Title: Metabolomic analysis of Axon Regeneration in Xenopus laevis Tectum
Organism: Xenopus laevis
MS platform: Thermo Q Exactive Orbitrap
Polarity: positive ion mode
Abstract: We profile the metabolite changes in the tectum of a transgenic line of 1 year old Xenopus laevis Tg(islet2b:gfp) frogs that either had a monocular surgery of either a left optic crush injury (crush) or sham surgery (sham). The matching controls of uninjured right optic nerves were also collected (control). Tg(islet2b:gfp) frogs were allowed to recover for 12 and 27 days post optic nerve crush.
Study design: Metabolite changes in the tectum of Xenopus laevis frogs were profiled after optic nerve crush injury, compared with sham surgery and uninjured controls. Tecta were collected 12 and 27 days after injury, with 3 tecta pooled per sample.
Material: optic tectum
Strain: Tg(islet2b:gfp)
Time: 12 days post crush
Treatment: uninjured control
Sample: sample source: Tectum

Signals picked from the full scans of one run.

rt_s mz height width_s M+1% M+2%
165 87.1001 1.5e5 8 - -
165 150.1273 6.7e4 47 - -
167 554.2858 4.9e5 27 31 -
167 138.0424 4.3e5 21 - -
167 810.5040 4.1e5 16 48 -
167 776.5574 3.8e5 23 60 -
167 282.3146 3.6e5 4 - -
167 530.2859 3.3e5 27 - -
167 346.2211 2.8e5 20 - -
167 312.2885 2.5e5 9 - -
167 263.0879 2.5e5 9 - -
167 432.2365 2.3e5 10 28 -
167 366.2909 2.3e5 9 - -
167 708.4868 2.2e5 9 - -
167 363.3072 2.0e5 9 - -
167 193.1330 1.8e5 10 - -
167 196.2054 1.7e5 32 - -
167 296.2936 1.6e5 12 - -
167 409.1819 1.5e5 8 - -
167 160.1327 1.3e5 9 - -
167 315.3075 1.3e5 9 - -
167 200.2366 1.3e5 38 - -
167 393.2080 1.3e5 7 - -
167 761.3903 1.2e5 8 - -
167 789.5229 1.2e5 7 - -
167 746.5091 1.2e5 9 - -
167 724.5255 1.1e5 23 - -
167 722.5093 1.1e5 8 - -
167 155.0689 9.8e4 23 - -
167 368.2880 9.5e4 8 - -
167 183.1001 9.5e4 27 - -
167 815.5393 9.2e4 13 - -
167 179.0688 9.2e4 19 - -
167 378.3024 9.1e4 27 - -
167 114.1106 8.5e4 9 - -
167 344.2418 8.4e4 27 - -
167 332.3195 7.6e4 8 - -
167 786.5042 7.3e4 24 - -
167 866.5650 6.0e4 13 - -
167 280.1898 5.9e4 16 - -
